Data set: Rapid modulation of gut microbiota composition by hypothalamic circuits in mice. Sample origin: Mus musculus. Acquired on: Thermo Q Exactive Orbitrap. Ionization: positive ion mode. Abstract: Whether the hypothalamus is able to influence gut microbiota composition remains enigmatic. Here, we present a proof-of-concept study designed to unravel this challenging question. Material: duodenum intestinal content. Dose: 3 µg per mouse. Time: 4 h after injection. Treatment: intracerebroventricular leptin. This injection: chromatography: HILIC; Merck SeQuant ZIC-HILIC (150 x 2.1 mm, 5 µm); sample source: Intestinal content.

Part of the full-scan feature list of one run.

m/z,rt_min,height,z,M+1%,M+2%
342.1559,14.38,6.5e5,1,19,-
373.2555,14.38,5.3e5,-,-,-
379.2045,14.38,3.4e5,2,44,-
533.3292,14.38,2.5e5,-,-,-
757.4030,14.38,1.4e5,-,-,-
352.2960,14.38,1.2e5,-,-,-
114.0740,14.38,1.1e5,-,-,-
427.2604,14.38,1.1e5,-,-,-
400.2952,14.38,9.0e4,-,-,-
331.2336,14.38,6.3e4,-,-,-
148.9935,14.38,6.1e4,-,-,-
228.1957,14.38,5.3e4,-,-,-
223.9884,14.38,4.7e4,-,-,-
269.1606,14.43,2.1e6,-,-,-
100.0757,14.43,1.7e6,-,-,-
340.1977,14.43,8.5e5,-,-,-
354.2133,14.43,4.9e5,-,-,-
114.0990,14.43,2.4e5,-,-,-
607.2290,14.43,2.1e5,-,-,-
441.2455,14.43,9.9e4,-,-,-
228.1284,14.43,8.5e4,-,-,-
274.2123,14.43,8.2e4,-,-,-
414.2708,14.43,6.2e4,-,-,-
81.0644,14.43,5.6e4,-,-,-
148.0798,14.43,5.5e4,-,-,-
427.2296,14.43,4.6e4,-,-,-
135.0916,14.43,4.4e4,-,-,-
114.0625,14.49,7.2e5,-,-,-
326.1819,14.49,1.8e5,-,-,-
83.0812,14.49,1.7e5,-,-,-
244.1654,14.49,8.5e4,-,-,-
154.0974,14.49,6.5e4,-,-,-
487.3231,14.49,5.1e4,-,-,-
245.1857,14.54,2.3e5,-,-,-
83.0406,14.54,2.3e5,-,-,-
517.2972,14.54,6.1e4,-,-,-
124.0869,14.54,5.1e4,-,-,-
150.1278,14.54,4.4e4,-,-,-
180.0879,14.54,4.3e4,-,-,-
184.0650,14.59,1.9e6,-,-,-
184.0666,14.59,1.7e6,-,-,-
124.9998,14.59,8.0e5,-,-,-
184.0845,14.59,8.0e5,-,-,-
184.0083,14.59,4.8e5,-,-,-
184.0868,14.59,3.0e5,-,-,-
98.9836,14.59,3.0e5,-,-,-
184.0577,14.59,2.8e5,-,-,-
561.1961,14.59,1.8e5,-,-,-
409.3136,14.59,4.7e4,-,-,-
297.1320,14.65,1.1e6,1,8,-
389.1208,14.65,1.0e6,1,10,-
185.0707,14.65,9.4e5,-,-,-
222.0290,14.65,9.1e5,-,-,-
79.0291,14.65,6.2e5,-,-,-
166.0263,14.65,2.9e5,-,-,-
572.1875,14.65,2.7e5,-,-,-
302.5656,14.65,1.8e5,-,-,-
91.7833,14.65,1.2e5,-,-,-
224.0272,14.65,1.2e5,-,-,-
115.0724,14.65,1.1e5,-,-,-
110.0599,14.65,8.4e4,-,-,-
770.8463,14.65,8.4e4,-,-,-
186.0872,14.65,5.8e4,-,-,-
156.1132,14.65,4.4e4,-,-,-
100.0757,14.70,1.6e6,-,-,-
64.0160,14.70,1.6e6,-,-,-
72.0808,14.70,5.9e5,-,-,-
83.0578,14.70,5.3e5,-,-,-
474.2666,14.70,3.2e5,-,-,-
278.1603,14.70,3.1e5,-,-,-
83.0563,14.70,1.9e5,-,-,-
114.0741,14.70,1.3e5,-,-,-
127.0325,14.70,1.3e5,-,-,-
442.2766,14.70,1.0e5,-,-,-
297.5881,14.70,9.8e4,-,-,-
377.2210,14.70,8.9e4,-,-,-
415.1752,14.70,8.5e4,-,-,-
184.1435,14.70,8.2e4,-,-,-
269.1072,14.70,8.1e4,-,-,-
427.1052,14.70,7.5e4,-,-,-
528.2772,14.70,6.5e4,-,-,-
406.2943,14.70,6.2e4,-,-,-
325.0245,14.70,6.1e4,-,-,-
283.9979,14.70,5.9e4,-,-,-
126.0914,14.70,4.7e4,-,-,-
189.1021,14.70,4.6e4,-,-,-
214.6469,14.75,3.6e5,2,23,-
352.1974,14.75,7.8e4,-,-,-
782.5676,14.75,5.8e4,-,-,-
269.1605,14.81,1.6e6,-,-,-
428.2864,14.81,7.0e5,1,17,-
104.1070,14.81,5.9e5,-,-,-
505.2528,14.81,8.7e4,-,-,-
453.2455,14.81,6.6e4,-,-,-
159.1128,14.81,6.5e4,-,-,-
160.0968,14.86,3.6e5,-,-,-
136.0482,14.86,3.5e5,-,-,-
198.1235,14.86,3.2e5,-,-,-
438.2109,14.86,2.4e5,-,-,-
385.2554,14.86,1.7e5,-,-,-
227.6548,14.86,1.1e5,-,-,-
458.2968,14.86,1.0e5,-,-,-
155.0815,14.86,9.0e4,-,-,-
440.2188,14.86,8.4e4,-,-,-
96.0574,14.86,8.0e4,-,-,-
454.3022,14.86,6.9e4,-,-,-
423.2347,14.86,6.7e4,-,-,-
487.0880,14.86,5.5e4,-,-,-
63.0636,14.86,5.0e4,-,-,-
331.2336,14.91,7.8e5,1,17,-
356.1924,14.91,6.7e5,-,-,-
83.0580,14.91,4.8e5,-,-,-
300.6821,14.91,2.2e5,-,-,-
114.0331,14.91,2.2e5,-,-,-
83.0398,14.91,2.1e5,-,-,-
402.2705,14.91,6.9e4,-,-,-
274.0423,14.91,4.4e4,-,-,-
374.2394,14.97,7.7e5,-,-,-
395.2285,14.97,5.4e5,-,-,-
365.2178,14.97,4.5e5,-,-,-
634.3223,14.97,3.3e5,1,31,-
114.1000,14.97,1.3e5,-,-,-
304.6787,14.97,1.1e5,-,-,-
185.0920,14.97,5.7e4,-,-,-
100.0757,15.02,1.9e6,-,-,-
457.2401,15.02,3.0e5,-,-,-
317.6649,15.02,1.4e5,-,-,-
106.0526,15.02,7.6e4,-,-,-
132.0768,15.07,1.4e6,1,4,-
144.9822,15.07,1.0e6,1,5,-
262.0504,15.07,8.1e5,-,-,-
79.0291,15.07,5.6e5,-,-,-
157.0608,15.07,3.9e5,-,-,-
169.0607,15.07,3.8e5,-,-,-
304.0224,15.07,3.0e5,-,-,-
133.0277,15.07,2.9e5,-,-,-
248.0215,15.07,2.7e5,-,-,-
252.9769,15.07,2.0e5,-,-,-
137.9832,15.07,1.6e5,-,-,-
389.2346,15.07,1.3e5,2,54,-
345.2240,15.07,9.3e4,-,-,-
100.0393,15.07,4.3e4,-,-,-
197.1033,15.13,3.8e5,-,-,-
142.9386,15.13,1.6e5,-,-,-
183.9651,15.13,8.4e4,-,-,-
186.1362,15.13,8.2e4,-,-,-
322.2120,15.13,8.2e4,-,-,-
257.9320,15.13,7.7e4,-,-,-
118.0903,15.13,6.1e4,-,-,-
176.1030,15.13,5.3e4,-,-,-
294.1810,15.18,1.3e6,1,13,-
148.0968,15.18,4.5e5,-,-,-
361.2441,15.18,3.8e5,-,-,-
175.1075,15.18,2.5e5,-,-,-
201.1234,15.18,2.2e5,-,-,-
180.1019,15.18,1.9e5,-,-,-
227.1137,15.18,1.7e5,-,-,-
173.0921,15.18,1.7e5,-,-,-
196.0967,15.18,1.6e5,-,-,-
121.0841,15.18,1.5e5,-,-,-
231.1700,15.18,1.3e5,-,-,-
217.1545,15.18,1.2e5,-,-,-
152.0585,15.18,1.0e5,-,-,-
171.0764,15.18,9.8e4,-,-,-
556.8024,15.18,9.6e4,2,65,-
190.1074,15.18,9.6e4,-,-,-
181.0719,15.18,8.6e4,-,-,-
103.0543,15.18,6.1e4,-,-,-
121.0761,15.18,5.8e4,-,-,-
192.0768,15.18,5.1e4,-,-,-
93.0651,15.18,5.1e4,-,-,-
124.0428,15.18,4.9e4,-,-,-
472.2882,15.18,4.9e4,-,-,-
164.1070,15.18,4.9e4,-,-,-
345.2493,15.23,3.7e5,-,-,-
361.1979,15.23,3.3e5,-,-,-
600.3709,15.23,1.4e5,-,-,-
357.2491,15.23,1.4e5,-,-,-
388.1646,15.23,7.8e4,-,-,-
173.1284,15.23,6.8e4,-,-,-
397.2192,15.29,2.4e5,-,-,-
418.2657,15.29,1.2e5,-,-,-
529.3341,15.29,1.1e5,-,-,-
402.2460,15.29,8.1e4,-,-,-
240.1705,15.34,8.6e5,1,12,-
326.1820,15.34,6.1e5,-,-,-
188.1393,15.34,2.8e5,-,-,-
123.0995,15.34,7.7e4,-,-,-
123.0553,15.39,1.6e6,-,-,-
227.1249,15.39,9.1e5,-,-,-
359.2398,15.39,3.3e5,-,-,-
332.2370,15.39,1.8e5,-,-,-
81.0471,15.39,1.2e5,-,-,-
200.1029,15.39,9.0e4,-,-,-
83.0663,15.39,6.0e4,-,-,-
348.0700,15.39,4.4e4,-,-,-
291.0326,15.39,4.3e4,-,-,-
375.2355,15.45,2.2e5,-,-,-
189.1346,15.45,1.7e5,-,-,-
416.2615,15.45,1.3e5,-,-,-
389.2500,15.50,2.6e5,-,-,-
413.2141,15.50,1.4e5,-,-,-
462.2915,15.50,4.8e4,-,-,-
146.0964,15.50,4.4e4,-,-,-
141.1134,15.55,6.9e5,-,-,-
347.2286,15.55,4.8e5,-,-,-
317.2181,15.55,4.3e5,-,-,-
361.2441,15.55,3.9e5,-,-,-
356.1925,15.55,2.7e5,-,-,-
401.1599,15.55,1.8e5,-,-,-
83.0406,15.55,1.7e5,-,-,-
282.1783,15.55,1.2e5,-,-,-
312.1663,15.55,1.1e5,-,-,-
515.3186,15.55,9.0e4,-,-,-
510.2669,15.55,7.4e4,-,-,-
86.0236,15.55,5.5e4,-,-,-
160.1080,15.55,4.5e4,-,-,-
154.9901,15.55,4.5e4,-,-,-
74.0601,15.61,2.0e6,-,-,-
138.0913,15.61,1.5e6,1,9,-
62.0603,15.61,1.5e6,-,-,-
72.0809,15.61,1.0e6,1,5,-
86.0964,15.61,8.7e5,-,-,-
114.0625,15.61,5.2e5,-,-,-
70.0653,15.61,4.7e5,-,-,-
94.0621,15.61,3.8e5,-,-,-
177.1022,15.61,3.5e5,-,-,-
152.0541,15.61,2.2e5,-,-,-
91.0520,15.61,1.7e5,-,-,-
442.2768,15.61,1.7e5,-,-,-
333.1917,15.61,1.6e5,-,-,-
149.0744,15.61,1.5e5,-,-,-
142.0862,15.61,1.2e5,-,-,-
114.0555,15.61,1.2e5,-,-,-
723.8562,15.61,9.5e4,2,101,-
190.0974,15.61,9.1e4,-,-,-
118.0905,15.61,8.2e4,-,-,-
166.0935,15.61,7.7e4,-,-,-
115.0724,15.61,6.6e4,-,-,-
182.0302,15.61,6.5e4,-,-,-
375.2057,15.61,6.4e4,-,-,-
473.3071,15.61,5.3e4,-,-,-
172.0966,15.61,4.9e4,-,-,-
142.9480,15.61,4.6e4,-,-,-
383.2034,15.71,5.6e5,1,16,-
107.9669,15.71,2.2e5,-,-,-
132.0968,15.71,2.0e5,-,-,-
444.2813,15.71,9.2e4,-,-,-
90.9766,15.71,8.8e4,-,-,-
531.3129,15.71,8.0e4,-,-,-
123.9408,15.71,4.4e4,-,-,-
120.0904,15.71,4.3e4,-,-,-
151.0352,15.77,6.0e5,1,5,13
319.1397,15.77,2.4e5,-,-,-
345.2240,15.77,2.3e5,-,-,-
440.2249,15.77,1.8e5,-,-,-
653.3500,15.77,1.8e5,-,-,-
584.3395,15.77,1.8e5,-,-,-
381.2126,15.77,1.7e5,-,-,-
165.0509,15.77,1.7e5,-,-,-
114.0989,15.77,1.6e5,-,-,-
374.2393,15.77,1.5e5,-,-,-
258.1808,15.77,8.1e4,-,-,-
152.0360,15.77,7.8e4,-,-,-
174.1237,15.77,7.7e4,-,-,-
209.9459,15.77,6.2e4,-,-,-
199.9752,15.77,4.7e4,-,-,-
87.0553,15.77,4.7e4,-,-,-
168.0254,15.77,4.6e4,-,-,-
342.1768,15.82,3.7e5,-,-,-
783.4348,15.82,1.2e5,-,-,-
464.2536,15.82,8.1e4,-,-,-
264.1444,15.82,8.0e4,-,-,-
79.9898,15.87,6.4e5,-,-,-
388.2548,15.87,4.3e5,-,-,-
347.2285,15.87,3.4e5,-,-,-
361.2440,15.87,3.2e5,1,20,-
414.2708,15.87,2.3e5,-,-,-
371.2396,15.87,1.3e5,-,-,-
432.2804,15.87,8.2e4,-,-,-
492.2418,15.87,7.4e4,-,-,-
417.2704,15.87,6.9e4,-,-,-
100.0757,15.93,1.9e6,-,-,-
271.1523,15.93,1.1e6,2,24,-
541.2979,15.93,4.6e5,1,32,-
418.2654,15.93,3.6e5,-,-,-
124.0869,15.93,2.6e5,-,-,-
435.2345,15.93,8.4e4,-,-,-
280.6734,15.98,1.6e5,-,-,-
443.2245,15.98,9.5e4,-,-,-
192.0617,15.98,8.7e4,-,-,-
529.3088,15.98,6.4e4,-,-,-
74.0601,16.04,1.8e6,-,-,-
114.0343,16.04,1.7e5,-,-,-
199.1077,16.04,5.1e4,-,-,-
241.1543,16.04,4.5e4,-,-,-
324.1662,16.09,2.6e5,-,-,-
82.0519,16.09,2.4e5,-,-,-
375.2342,16.09,2.2e5,-,-,-
83.0805,16.09,2.0e5,-,-,-
331.2084,16.09,1.3e5,-,-,-
202.1549,16.09,8.3e4,-,-,-
224.0515,16.09,8.1e4,-,-,-
212.1028,16.09,4.3e4,-,-,-
157.0738,16.14,1.5e6,-,-,-
118.0791,16.14,1.4e6,-,-,-
311.1458,16.14,9.6e5,-,-,-
79.9897,16.14,8.0e5,-,-,-
164.0846,16.14,7.8e5,-,-,-
269.1353,16.14,3.4e5,-,-,-
333.1276,16.14,3.2e5,-,-,-
187.0698,16.14,2.7e5,-,-,-
205.1187,16.14,2.4e5,-,-,-
93.0448,16.14,2.1e5,-,-,-
164.0909,16.14,2.1e5,-,-,-
256.0012,16.14,1.4e5,-,-,-
312.1772,16.14,1.2e5,-,-,-
339.1425,16.14,1.2e5,-,-,-
81.0473,16.14,1.1e5,-,-,-
194.0325,16.14,1.1e5,-,-,-
365.0648,16.14,1.1e5,-,-,-
166.0804,16.14,7.2e4,-,-,-
138.0662,16.14,7.0e4,-,-,-
135.0916,16.14,4.6e4,-,-,-
306.1590,16.20,6.0e5,-,-,-
104.1070,16.20,5.4e5,-,-,-
83.0578,16.20,4.6e5,-,-,-
317.2180,16.20,3.0e5,-,-,-
83.0813,16.20,1.4e5,-,-,-
114.1000,16.20,1.1e5,-,-,-
388.3051,16.20,4.5e4,-,-,-
114.0687,16.25,1.1e6,1,6,-
74.0601,16.25,1.0e6,-,-,-
274.2121,16.25,7.7e5,-,-,-
409.2441,16.25,6.1e5,1,18,-
114.0710,16.25,4.7e5,1,13,-
200.0405,16.25,2.6e5,-,-,-
83.0398,16.25,1.6e5,-,-,-
166.0975,16.25,7.2e4,-,-,-
97.0396,16.25,6.9e4,-,-,-
209.0518,16.25,5.3e4,-,-,-
104.0706,16.30,1.1e6,-,-,-
345.2239,16.30,3.0e5,-,-,-
118.0662,16.30,2.0e5,-,-,-
349.1899,16.30,1.9e5,-,-,-
471.2921,16.30,1.3e5,-,-,-
343.2335,16.30,1.0e5,-,-,-
112.0588,16.30,6.7e4,-,-,-
213.1232,16.30,6.5e4,-,-,-
85.0761,16.30,5.2e4,-,-,-
86.0236,16.30,4.7e4,-,-,-
253.1292,16.36,3.5e5,-,-,-
457.2767,16.36,1.4e5,-,-,-
347.2285,16.41,5.0e5,1,16,-
161.1284,16.41,3.8e5,-,-,-
278.1530,16.41,2.9e5,-,-,-
361.2187,16.41,1.0e5,-,-,-
511.0955,16.41,4.4e4,-,-,-
175.1438,16.46,2.0e6,1,8,-
489.1145,16.46,6.2e5,1,14,-
303.2022,16.46,2.5e5,-,-,-
358.1844,16.46,8.7e4,-,-,-
185.1271,16.52,1.6e6,-,-,-
176.1164,16.52,8.0e5,-,-,-
349.2302,16.52,7.4e5,-,-,-
197.1008,16.52,6.9e5,1,7,-
130.0974,16.52,2.5e5,-,-,-
158.0924,16.52,2.0e5,-,-,-
371.2121,16.52,1.6e5,-,-,-
184.1443,16.52,1.3e5,-,-,-
288.1775,16.52,9.9e4,-,-,-
275.0434,16.52,8.5e4,-,-,-
375.2346,16.57,3.7e5,-,-,-
191.1156,16.57,2.2e5,-,-,-
381.2239,16.57,1.5e5,-,-,-
572.3400,16.57,1.1e5,-,-,-
219.0828,16.57,8.7e4,-,-,-
114.0741,16.57,7.3e4,-,-,-
191.1390,16.57,6.5e4,-,-,-
279.1558,16.57,5.8e4,-,-,-
371.2394,16.57,5.8e4,-,-,-
213.0746,16.57,5.0e4,-,-,-
260.0963,16.57,4.8e4,-,-,-
100.0757,16.63,2.1e6,-,-,-
274.1870,16.63,1.8e6,1,12,-
170.0923,16.63,1.3e6,-,-,-
257.1241,16.68,2.1e6,-,-,-
246.1809,16.68,1.2e6,-,-,-
338.1818,16.68,3.8e5,-,-,-
260.1713,16.68,2.3e5,-,-,-
83.0396,16.68,1.1e5,-,-,-
199.1315,16.68,1.0e5,-,-,-
345.2130,16.68,9.1e4,-,-,-
241.1293,16.68,8.5e4,-,-,-
110.0596,16.68,6.5e4,-,-,-
575.2238,16.73,1.0e5,-,-,-
290.1818,16.73,9.6e4,-,-,-
360.2235,16.73,7.9e4,-,-,-
242.1496,16.73,6.0e4,-,-,-
74.0965,16.79,1.8e6,-,-,-
